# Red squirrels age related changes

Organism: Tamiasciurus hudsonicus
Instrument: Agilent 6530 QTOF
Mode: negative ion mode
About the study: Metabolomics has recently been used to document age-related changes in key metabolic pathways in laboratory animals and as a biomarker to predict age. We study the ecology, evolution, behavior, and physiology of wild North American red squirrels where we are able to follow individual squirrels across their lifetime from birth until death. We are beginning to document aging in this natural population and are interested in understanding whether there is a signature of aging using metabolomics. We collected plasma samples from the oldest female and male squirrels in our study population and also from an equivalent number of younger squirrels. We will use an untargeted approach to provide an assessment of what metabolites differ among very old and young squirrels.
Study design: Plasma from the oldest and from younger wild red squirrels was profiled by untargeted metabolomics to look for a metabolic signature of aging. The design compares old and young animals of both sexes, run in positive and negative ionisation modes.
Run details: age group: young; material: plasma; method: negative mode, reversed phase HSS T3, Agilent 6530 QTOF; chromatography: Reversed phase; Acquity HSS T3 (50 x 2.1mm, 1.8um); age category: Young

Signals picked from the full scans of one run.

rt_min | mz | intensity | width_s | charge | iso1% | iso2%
0.47 | 197.808 | 2.7e3 | 2 | - | - | -
0.47 | 195.811 | 2.2e3 | 3 | - | - | -
0.48 | 160.842 | 1.1e4 | 3 | - | - | -
0.48 | 162.839 | 9.4e3 | 3 | - | - | -
0.48 | 164.836 | 3.3e3 | 3 | - | - | -
0.49 | 170.869 | 2.4e3 | 3 | - | - | -
0.49 | 304.914 | 1.8e3 | 3 | - | - | -
0.50 | 148.950 | 1.2e4 | 4 | 1 | 16 | 49
0.50 | 288.937 | 1.0e4 | 3 | 1 | 24 | 17
0.50 | 322.942 | 5.4e3 | 3 | - | - | -
0.50 | 323.943 | 2.2e3 | 2 | - | - | -
0.50 | 490.894 | 2.0e3 | 2 | - | - | -
0.50 | 161.040 | 1.8e3 | 4 | - | - | -
0.51 | 114.989 | 1.1e4 | 4 | - | - | -
0.51 | 500.918 | 7.9e3 | 4 | - | - | -
0.51 | 402.917 | 7.1e3 | 3 | - | - | -
0.51 | 376.911 | 5.8e3 | 2 | 1 | 37 | 76
0.51 | 502.920 | 5.7e3 | 2 | - | - | -
0.51 | 501.921 | 4.9e3 | 2 | - | - | -
0.51 | 390.930 | 4.4e3 | 3 | - | - | -
0.51 | 244.963 | 3.8e3 | 3 | 1 | 24 | 93
0.51 | 252.901 | 3.6e3 | 3 | 1 | 26 | 93
0.51 | 516.898 | 3.2e3 | 3 | - | - | -
0.51 | 276.955 | 2.9e3 | 2 | - | - | -
0.51 | 404.916 | 2.9e3 | 2 | - | - | -
0.51 | 266.926 | 2.7e3 | 3 | - | - | -
0.51 | 215.869 | 2.4e3 | 4 | - | - | -
0.51 | 115.990 | 2.3e3 | 3 | - | - | -
0.51 | 324.941 | 2.1e3 | 3 | - | - | -
0.51 | 360.940 | 1.8e3 | 2 | - | - | -
0.51 | 116.987 | 1.8e3 | 3 | - | - | -
0.52 | 340.946 | 1.0e4 | 2 | 1 | 34 | -
0.52 | 426.931 | 3.3e3 | 2 | - | - | -
0.52 | 456.925 | 3.1e3 | 2 | - | - | -
0.52 | 455.928 | 2.0e3 | 3 | - | - | -
0.52 | 472.915 | 2.0e3 | 4 | - | - | -
0.52 | 356.923 | 2.0e3 | 2 | - | - | -
0.52 | 458.908 | 1.9e3 | 2 | 1 | 27 | -
0.52 | 330.917 | 1.8e3 | 3 | - | - | -
0.52 | 544.909 | 1.1e4 | 2 | - | - | -
0.52 | 216.937 | 4.5e3 | 2 | - | - | -
0.52 | 614.897 | 2.9e3 | 3 | 1 | 39 | -
0.52 | 242.943 | 2.7e3 | 3 | - | - | -
0.52 | 523.911 | 2.3e3 | 2 | - | - | -
0.52 | 218.935 | 2.1e3 | 2 | - | - | -
0.52 | 398.904 | 2.1e3 | 2 | - | - | -
0.52 | 591.901 | 2.1e3 | 4 | - | - | -
0.52 | 606.873 | 2.0e3 | 4 | - | - | -
0.52 | 259.079 | 2.0e3 | 2 | - | - | -
0.52 | 245.062 | 2.0e3 | 3 | - | - | -
0.52 | 492.893 | 1.8e3 | 4 | - | - | -
0.53 | 612.896 | 7.7e3 | 2 | - | - | -
0.53 | 378.916 | 3.8e3 | 3 | - | - | -
0.53 | 463.041 | 3.3e3 | 2 | - | - | -
0.53 | 446.904 | 2.9e3 | 3 | - | - | -
0.53 | 449.025 | 2.7e3 | 2 | - | - | -
0.53 | 682.884 | 2.3e3 | 2 | - | - | -
0.53 | 395.053 | 2.1e3 | 2 | - | - | -
0.53 | 327.066 | 2.1e3 | 2 | - | - | -
0.53 | 818.858 | 1.8e3 | 2 | - | - | -
0.54 | 770.865 | 1.0e4 | 2 | 1 | 33 | 27
0.54 | 838.854 | 8.4e3 | 2 | 1 | 36 | 23
0.54 | 906.840 | 6.8e3 | 2 | 1 | 34 | -
0.54 | 781.863 | 5.1e3 | 3 | - | - | -
0.54 | 485.035 | 3.8e3 | 2 | - | - | -
0.54 | 650.868 | 3.7e3 | 2 | - | - | -
0.54 | 514.892 | 3.4e3 | 3 | - | - | -
0.54 | 471.020 | 3.3e3 | 2 | - | - | -
0.54 | 582.879 | 3.3e3 | 4 | - | - | -
0.54 | 718.852 | 3.2e3 | 2 | 1 | 60 | -
0.54 | 952.845 | 2.5e3 | 2 | - | - | -
0.54 | 786.843 | 2.3e3 | 2 | - | - | -
0.54 | 281.073 | 2.3e3 | 4 | - | - | -
0.54 | 854.834 | 2.0e3 | 2 | - | - | -
0.54 | 862.851 | 1.9e3 | 3 | - | - | -
0.54 | 755.858 | 1.7e3 | 2 | - | - | -
0.55 | 604.872 | 1.2e4 | 2 | - | - | -
0.55 | 536.885 | 1.1e4 | 2 | - | - | -
0.55 | 672.860 | 9.6e3 | 2 | - | - | -
0.55 | 468.897 | 9.2e3 | 2 | - | - | -
0.55 | 808.838 | 7.3e3 | 2 | - | - | -
0.55 | 400.909 | 6.4e3 | 2 | - | - | -
0.55 | 690.882 | 6.4e3 | 2 | - | - | -
0.55 | 883.843 | 5.3e3 | 2 | 1 | 65 | -
0.55 | 815.856 | 5.3e3 | 2 | 1 | 69 | -
0.55 | 747.869 | 4.7e3 | 2 | - | - | -
0.55 | 621.010 | 4.6e3 | 2 | - | - | -
0.55 | 688.998 | 4.5e3 | 2 | - | - | -
0.55 | 674.981 | 3.9e3 | 3 | - | - | -
0.55 | 553.024 | 3.8e3 | 3 | - | - | -
0.55 | 606.995 | 3.5e3 | 2 | - | - | -
0.55 | 756.983 | 3.4e3 | 2 | - | - | -
0.55 | 417.049 | 3.3e3 | 3 | - | - | -
0.55 | 742.967 | 3.3e3 | 2 | - | - | -
0.55 | 698.870 | 3.1e3 | 2 | - | - | -
0.55 | 658.889 | 3.1e3 | 3 | - | - | -
0.55 | 264.934 | 2.9e3 | 2 | - | - | -
0.55 | 349.061 | 2.8e3 | 3 | - | - | -
0.55 | 403.032 | 2.6e3 | 3 | - | - | -
0.55 | 335.045 | 2.3e3 | 3 | - | - | -
0.55 | 789.849 | 2.2e3 | 3 | - | - | -
0.55 | 267.056 | 1.8e3 | 3 | - | - | -
0.56 | 186.929 | 1.1e4 | 2 | - | - | -
0.56 | 332.922 | 5.8e3 | 2 | - | - | -
0.56 | 761.844 | 5.8e3 | 2 | - | - | -
0.57 | 356.846 | 1.2e4 | 2 | - | - | -
0.57 | 290.855 | 9.8e3 | 3 | - | - | -
0.57 | 482.791 | 8.9e3 | 2 | - | - | -
0.57 | 424.833 | 8.3e3 | 2 | - | - | -
0.57 | 540.751 | 7.1e3 | 2 | - | - | -
0.57 | 414.805 | 6.9e3 | 2 | - | - | -
0.57 | 412.807 | 5.5e3 | 3 | - | - | -
0.57 | 199.070 | 3.5e3 | 4 | - | - | -
0.57 | 484.792 | 3.5e3 | 2 | - | - | -
0.57 | 148.950 | 2.1e3 | 2 | - | - | -
0.58 | 336.788 | 1.2e4 | 3 | - | - | -
0.58 | 160.915 | 7.1e3 | 3 | - | - | -
0.58 | 580.648 | 6.5e3 | 3 | - | - | -
0.58 | 462.733 | 6.3e3 | 3 | - | - | -
0.58 | 452.705 | 6.0e3 | 3 | - | - | -
0.58 | 454.702 | 5.7e3 | 3 | - | - | -
0.58 | 520.692 | 5.2e3 | 3 | - | - | -
0.58 | 522.689 | 4.9e3 | 3 | - | - | -
0.58 | 464.730 | 4.8e3 | 3 | - | - | -
0.58 | 162.912 | 4.7e3 | 3 | - | - | -
0.58 | 582.644 | 4.6e3 | 3 | - | - | -
0.58 | 96.923 | 4.6e3 | 3 | - | - | -
0.58 | 560.591 | 3.6e3 | 2 | - | - | -
0.58 | 460.736 | 3.4e3 | 3 | - | - | -
0.58 | 406.772 | 3.2e3 | 3 | - | - | -
0.58 | 466.726 | 2.6e3 | 3 | - | - | -
0.58 | 340.781 | 2.3e3 | 3 | - | - | -
0.59 | 210.841 | 1.1e4 | 3 | - | - | -
0.59 | 208.844 | 8.5e3 | 3 | - | - | -
0.59 | 326.759 | 7.8e3 | 2 | - | - | -
0.59 | 328.756 | 7.0e3 | 2 | - | - | -
0.59 | 570.618 | 6.5e3 | 2 | - | - | -
0.59 | 212.839 | 6.4e3 | 3 | - | - | -
0.59 | 338.785 | 6.3e3 | 3 | - | - | -
0.59 | 272.794 | 5.7e3 | 3 | - | - | -
0.59 | 568.621 | 4.9e3 | 3 | - | - | -
0.59 | 172.022 | 4.8e3 | 2 | - | - | -
0.59 | 510.664 | 4.7e3 | 3 | - | - | -
0.59 | 394.746 | 4.4e3 | 3 | - | - | -
0.59 | 512.660 | 4.4e3 | 3 | - | - | -
0.59 | 396.744 | 4.2e3 | 3 | - | - | -
0.59 | 154.881 | 4.1e3 | 3 | - | - | -
0.59 | 324.762 | 4.0e3 | 2 | - | - | -
0.59 | 386.715 | 2.7e3 | 2 | - | - | -
0.59 | 222.049 | 2.6e3 | 3 | - | - | -
0.59 | 392.751 | 2.4e3 | 3 | - | - | -
0.59 | 450.708 | 2.4e3 | 3 | - | - | -
0.60 | 154.062 | 9.4e3 | 3 | - | - | -
0.63 | 670.657 | 1.8e3 | 3 | - | - | -
0.63 | 260.937 | 8.6e3 | 3 | - | - | -
0.63 | 354.109 | 8.5e3 | 2 | - | - | -
0.63 | 123.968 | 6.8e3 | 2 | - | - | -
0.63 | 367.065 | 5.4e3 | 2 | - | - | -
0.63 | 96.886 | 4.0e3 | 3 | - | - | -
0.63 | 327.095 | 3.8e3 | 2 | - | - | -
0.63 | 796.401 | 2.5e3 | 2 | - | - | -
0.63 | 552.736 | 2.2e3 | 2 | - | - | -
0.63 | 612.696 | 1.7e3 | 3 | - | - | -
0.64 | 326.717 | 1.0e4 | 3 | - | - | -
0.64 | 61.957 | 7.8e3 | 2 | - | - | -
0.64 | 328.715 | 7.8e3 | 3 | - | - | -
0.64 | 152.007 | 6.8e3 | 3 | - | - | -
0.64 | 164.999 | 5.9e3 | 3 | - | - | -
0.64 | 292.029 | 5.9e3 | 3 | - | - | -
0.64 | 444.635 | 5.8e3 | 3 | - | - | -
0.64 | 386.674 | 5.8e3 | 3 | - | - | -
0.64 | 324.720 | 5.6e3 | 3 | - | - | -
0.64 | 384.678 | 5.1e3 | 3 | - | - | -
0.64 | 560.559 | 5.0e3 | 3 | - | - | -
0.64 | 196.031 | 5.0e3 | 2 | - | - | -
0.64 | 272.752 | 4.6e3 | 5 | - | - | -
0.64 | 502.598 | 4.3e3 | 2 | - | - | -
0.64 | 442.638 | 4.2e3 | 3 | - | - | -
0.64 | 562.557 | 3.9e3 | 3 | - | - | -
0.64 | 330.712 | 3.8e3 | 3 | - | - | -
0.64 | 232.006 | 3.7e3 | 5 | - | - | -
0.64 | 558.562 | 3.3e3 | 3 | - | - | -
0.64 | 500.600 | 3.3e3 | 3 | - | - | -
0.64 | 446.633 | 3.3e3 | 3 | - | - | -
0.64 | 504.595 | 3.3e3 | 2 | - | - | -
0.64 | 258.942 | 2.9e3 | 3 | - | - | -
0.64 | 289.964 | 2.8e3 | 3 | - | - | -
0.64 | 559.723 | 2.6e3 | 2 | - | - | -
0.64 | 388.673 | 2.4e3 | 3 | - | - | -
0.64 | 349.987 | 2.2e3 | 2 | - | - | -
0.64 | 564.554 | 2.2e3 | 2 | - | - | -
0.64 | 284.732 | 2.0e3 | 5 | - | - | -
0.64 | 407.944 | 1.8e3 | 3 | - | - | -
0.64 | 618.522 | 1.7e3 | 2 | - | - | -
0.65 | 208.803 | 1.2e4 | 5 | - | - | -
0.65 | 210.023 | 9.9e3 | 3 | - | - | -
0.65 | 212.797 | 7.0e3 | 5 | - | - | -
0.65 | 186.995 | 6.8e3 | 3 | - | - | -
0.65 | 162.984 | 6.5e3 | 2 | - | - | -
0.65 | 154.840 | 6.0e3 | 5 | - | - | -
0.65 | 126.866 | 5.9e3 | 5 | - | - | -
0.65 | 212.018 | 4.2e3 | 3 | - | - | -
0.65 | 349.920 | 2.5e3 | 3 | - | - | -
0.65 | 291.962 | 2.3e3 | 2 | - | - | -
0.65 | 74.976 | 2.0e3 | 3 | - | - | -
0.65 | 617.686 | 1.7e3 | 2 | - | - | -
0.66 | 148.021 | 6.9e3 | 3 | - | - | -
0.66 | 88.005 | 5.2e3 | 4 | - | - | -
0.66 | 160.968 | 4.3e3 | 4 | - | - | -
0.66 | 245.003 | 2.8e3 | 4 | - | - | -
0.66 | 305.895 | 2.5e3 | 3 | - | - | -
0.66 | 188.995 | 2.4e3 | 2 | - | - | -
0.66 | 272.911 | 2.1e3 | 3 | - | - | -
0.67 | 371.079 | 1.1e4 | 4 | - | - | -
0.67 | 131.991 | 5.6e3 | 3 | - | - | -
0.67 | 189.045 | 4.6e3 | 2 | - | - | -
0.67 | 132.022 | 2.7e3 | 3 | - | - | -
0.67 | 257.019 | 2.3e3 | 3 | - | - | -
0.67 | 526.970 | 2.3e3 | 4 | - | - | -
0.67 | 283.909 | 2.2e3 | 2 | - | - | -
0.67 | 332.025 | 2.2e3 | 3 | - | - | -
0.68 | 266.012 | 1.0e4 | 3 | - | - | -
0.68 | 243.019 | 9.5e3 | 3 | - | - | -
0.68 | 447.025 | 8.0e3 | 4 | - | - | -
0.68 | 207.008 | 6.0e3 | 4 | - | - | -
0.68 | 345.954 | 5.8e3 | 3 | - | - | -
0.68 | 533.135 | 5.6e3 | 3 | - | - | -
0.68 | 477.108 | 5.0e3 | 4 | - | - | -
0.68 | 401.919 | 5.0e3 | 3 | - | - | -
0.68 | 552.926 | 4.8e3 | 3 | - | - | -
0.68 | 701.166 | 4.6e3 | 4 | - | - | -
0.68 | 176.999 | 4.6e3 | 3 | - | - | -
0.68 | 154.970 | 4.0e3 | 4 | - | - | -
0.68 | 162.936 | 4.0e3 | 3 | - | - | -
0.68 | 469.005 | 3.7e3 | 4 | - | - | -
0.68 | 214.025 | 3.3e3 | 4 | - | - | -
0.68 | 160.021 | 3.2e3 | 4 | - | - | -
0.68 | 519.841 | 2.0e3 | 3 | - | - | -
0.68 | 159.035 | 1.8e3 | 4 | - | - | -
0.68 | 570.974 | 1.8e3 | 5 | - | - | -
0.69 | 201.991 | 1.9e3 | 2 | - | - | -
0.70 | 162.798 | 3.3e3 | 3 | - | - | -
0.70 | 982.991 | 2.5e3 | 9 | - | - | -
0.72 | 955.971 | 9.0e3 | 8 | 1 | 25 | 45
0.72 | 613.060 | 2.8e3 | 5 | - | - | -
0.73 | 898.992 | 8.0e3 | 3 | 1 | 28 | 13
0.73 | 742.932 | 2.4e3 | 3 | - | - | -
0.73 | 700.951 | 1.9e3 | 4 | - | - | -
0.73 | 657.996 | 1.7e3 | 4 | - | - | -
0.73 | 833.042 | 1.2e4 | 2 | 1 | 31 | -
0.73 | 656.984 | 8.0e3 | 2 | - | - | -
0.73 | 635.001 | 7.8e3 | 3 | 1 | 23 | 19
0.73 | 871.008 | 7.3e3 | 2 | - | - | -
0.73 | 892.986 | 5.0e3 | 3 | - | - | -
0.73 | 870.106 | 5.0e3 | 2 | - | - | -
0.73 | 848.121 | 3.8e3 | 2 | - | - | -
0.73 | 678.969 | 3.3e3 | 3 | - | - | -
0.74 | 760.965 | 3.8e3 | 3 | - | - | -
0.74 | 738.984 | 2.3e3 | 3 | - | - | -
0.75 | 555.112 | 1.9e3 | 3 | - | - | -
0.75 | 782.946 | 1.9e3 | 3 | - | - | -
0.76 | 564.910 | 3.9e3 | 2 | - | - | -
0.76 | 764.925 | 2.0e3 | 4 | - | - | -
0.76 | 568.935 | 1.8e3 | 3 | - | - | -
0.77 | 388.874 | 5.9e3 | 3 | - | - | -
0.77 | 386.878 | 5.7e3 | 3 | - | - | -
0.77 | 308.935 | 5.1e3 | 2 | - | - | -
0.77 | 347.025 | 5.0e3 | 4 | - | - | -
0.77 | 260.023 | 4.9e3 | 4 | - | - | -
0.77 | 369.006 | 2.8e3 | 5 | - | - | -
0.77 | 88.988 | 2.3e3 | 4 | - | - | -
0.77 | 446.833 | 2.1e3 | 2 | - | - | -
0.77 | 410.857 | 1.9e3 | 3 | - | - | -
0.77 | 390.881 | 1.9e3 | 3 | - | - | -
0.77 | 228.080 | 1.7e3 | 9 | - | - | -
0.78 | 377.085 | 9.0e3 | 3 | 1 | 16 | -
0.78 | 150.886 | 5.0e3 | 3 | - | - | -
0.78 | 152.883 | 4.7e3 | 4 | - | - | -
0.78 | 379.090 | 3.7e3 | 4 | - | - | -
0.78 | 160.842 | 3.6e3 | 4 | - | - | -
0.78 | 226.969 | 2.9e3 | 4 | - | - | -
0.78 | 165.040 | 2.6e3 | 5 | - | - | -
0.78 | 131.038 | 2.5e3 | 4 | - | - | -
0.78 | 155.010 | 1.6e3 | 10 | - | - | -
0.78 | 92.928 | 1.1e4 | 4 | - | - | -
0.78 | 268.801 | 5.4e3 | 3 | - | - | -
0.78 | 270.799 | 3.4e3 | 3 | - | - | -
0.78 | 266.804 | 3.2e3 | 3 | - | - | -
0.78 | 210.841 | 3.1e3 | 4 | - | - | -
0.78 | 162.838 | 2.8e3 | 4 | - | - | -
0.78 | 208.844 | 2.5e3 | 3 | - | - | -
0.78 | 539.139 | 2.1e3 | 7 | - | - | -
0.78 | 326.761 | 1.9e3 | 3 | - | - | -
0.79 | 94.925 | 7.6e3 | 4 | - | - | -
0.80 | 204.943 | 6.7e3 | 2 | - | - | -
0.80 | 288.923 | 5.5e3 | 3 | - | - | -
0.80 | 213.889 | 5.1e3 | 4 | - | - | -
0.80 | 206.939 | 4.0e3 | 4 | - | - | -
0.80 | 215.886 | 3.9e3 | 4 | - | - | -
0.80 | 171.009 | 3.9e3 | 6 | - | - | -
0.80 | 149.043 | 3.6e3 | 13 | - | - | -
0.80 | 343.997 | 3.4e3 | 4 | - | - | -
0.80 | 174.084 | 1.8e3 | 12 | - | - | -
0.80 | 322.855 | 1.7e3 | 2 | - | - | -
0.81 | 115.004 | 9.5e3 | 4 | - | - | -
0.81 | 260.997 | 4.0e3 | 6 | - | - | -
0.81 | 212.954 | 3.2e3 | 4 | - | - | -
0.81 | 252.953 | 3.1e3 | 12 | - | - | -
0.81 | 318.952 | 3.0e3 | 2 | - | - | -
0.81 | 203.039 | 2.8e3 | 4 | - | - | -
0.81 | 71.014 | 2.0e3 | 4 | - | - | -
0.81 | 159.031 | 2.0e3 | 5 | - | - | -
0.82 | 258.998 | 1.1e4 | 7 | - | - | -
0.82 | 254.982 | 6.6e3 | 9 | - | - | -
0.82 | 193.070 | 6.4e3 | 8 | - | - | -
0.82 | 208.974 | 6.0e3 | 8 | - | - | -
0.82 | 316.956 | 3.6e3 | 4 | - | - | -
0.82 | 371.011 | 3.6e3 | 4 | - | - | -
0.82 | 85.030 | 3.6e3 | 7 | - | - | -
0.82 | 252.958 | 2.9e3 | 5 | - | - | -
0.82 | 185.045 | 2.0e3 | 4 | - | - | -
0.82 | 231.044 | 1.9e3 | 5 | - | - | -
0.82 | 320.981 | 1.9e3 | 3 | - | - | -
0.82 | 373.012 | 1.6e3 | 4 | - | - | -
0.83 | 291.082 | 3.0e3 | 12 | - | - | -
0.83 | 273.072 | 2.7e3 | 5 | - | - | -
0.83 | 381.032 | 1.7e3 | 7 | - | - | -
0.83 | 313.053 | 1.0e4 | 6 | 1 | 12 | -
0.83 | 105.019 | 3.0e3 | 8 | - | - | -
0.83 | 199.027 | 2.7e3 | 4 | - | - | -
0.83 | 87.009 | 2.5e3 | 8 | - | - | -
0.83 | 425.070 | 2.0e3 | 7 | - | - | -
0.83 | 365.998 | 1.9e3 | 5 | - | - | -
0.83 | 303.918 | 1.7e3 | 3 | - | - | -
0.84 | 352.063 | 8.4e3 | 4 | - | - | -
0.84 | 298.008 | 7.8e3 | 5 | - | - | -
0.84 | 342.046 | 5.1e3 | 3 | - | - | -
0.84 | 344.006 | 4.4e3 | 4 | - | - | -
0.84 | 157.019 | 4.2e3 | 4 | - | - | -
0.84 | 284.040 | 4.1e3 | 4 | - | - | -
0.84 | 300.010 | 2.9e3 | 5 | - | - | -
0.84 | 410.022 | 2.5e3 | 5 | - | - | -
0.84 | 251.077 | 2.4e3 | 5 | - | - | -
0.84 | 421.983 | 2.1e3 | 5 | - | - | -
0.84 | 209.064 | 2.0e3 | 4 | - | - | -
0.84 | 464.077 | 2.0e3 | 5 | - | - | -
0.85 | 144.030 | 8.9e3 | 8 | - | - | -
0.85 | 430.085 | 7.6e3 | 3 | - | - | -
0.85 | 391.072 | 7.0e3 | 3 | - | - | -
0.85 | 280.061 | 5.9e3 | 3 | - | - | -
0.85 | 488.044 | 5.0e3 | 3 | - | - | -
0.85 | 394.979 | 5.0e3 | 4 | 1 | 23 | 68
0.85 | 130.040 | 4.3e3 | 4 | - | - | -
0.85 | 339.017 | 4.1e3 | 4 | - | - | -
0.85 | 449.029 | 3.3e3 | 3 | - | - | -
0.85 | 444.999 | 3.2e3 | 4 | - | - | -
0.85 | 256.037 | 2.7e3 | 4 | - | - | -
0.85 | 286.060 | 2.5e3 | 6 | - | - | -
0.85 | 546.003 | 2.4e3 | 4 | - | - | -
0.85 | 399.009 | 2.3e3 | 3 | - | - | -
0.85 | 452.938 | 2.1e3 | 4 | - | - | -
0.85 | 196.027 | 1.9e3 | 4 | - | - | -
0.87 | 337.020 | 9.1e3 | 3 | - | - | -
0.87 | 264.073 | 6.0e3 | 5 | 1 | 21 | -
0.87 | 126.017 | 4.3e3 | 7 | - | - | -
0.87 | 245.951 | 3.1e3 | 7 | - | - | -
0.87 | 303.913 | 3.0e3 | 6 | - | - | -
0.87 | 305.941 | 2.2e3 | 5 | - | - | -
0.88 | 146.045 | 8.5e3 | 4 | - | - | -
0.88 | 243.955 | 6.0e3 | 5 | - | - | -
0.88 | 366.141 | 3.3e3 | 5 | - | - | -
0.88 | 301.914 | 2.9e3 | 6 | - | - | -
0.88 | 113.022 | 2.5e3 | 13 | - | - | -
0.88 | 318.025 | 2.3e3 | 4 | - | - | -
0.88 | 285.063 | 7.9e3 | 4 | - | - | -
0.88 | 250.953 | 3.4e3 | 7 | - | - | -
0.89 | 190.072 | 7.4e3 | 2 | - | - | -
0.89 | 131.041 | 4.6e3 | 7 | - | - | -
0.89 | 146.079 | 4.5e3 | 12 | - | - | -
0.89 | 379.096 | 2.0e3 | 5 | - | - | -
0.89 | 221.070 | 1.7e3 | 3 | - | - | -
0.90 | 229.048 | 1.0e4 | 4 | - | - | -
0.90 | 116.071 | 7.7e3 | 5 | - | - | -
0.90 | 231.047 | 4.5e3 | 3 | - | - | -
0.90 | 283.099 | 3.1e3 | 5 | - | - | -
0.90 | 177.041 | 2.5e3 | 9 | - | - | -
0.90 | 351.058 | 2.2e3 | 6 | - | - | -
0.90 | 254.030 | 2.2e3 | 3 | - | - | -
0.91 | 216.039 | 7.4e3 | 7 | - | - | -
0.91 | 273.074 | 7.0e3 | 6 | - | - | -
0.91 | 424.136 | 2.0e3 | 8 | 1 | 39 | -
0.91 | 169.020 | 1.8e3 | 7 | - | - | -
0.91 | 184.067 | 1.7e3 | 5 | - | - | -
0.91 | 284.912 | 1.7e3 | 6 | - | - | -
0.92 | 112.986 | 6.4e3 | 6 | - | - | -
0.92 | 239.074 | 4.5e3 | 4 | - | - | -
0.92 | 282.916 | 2.8e3 | 3 | - | - | -
0.92 | 165.039 | 2.4e3 | 19 | - | - | -
0.92 | 318.022 | 1.8e3 | 2 | - | - | -
0.93 | 202.974 | 1.1e4 | 5 | - | - | -
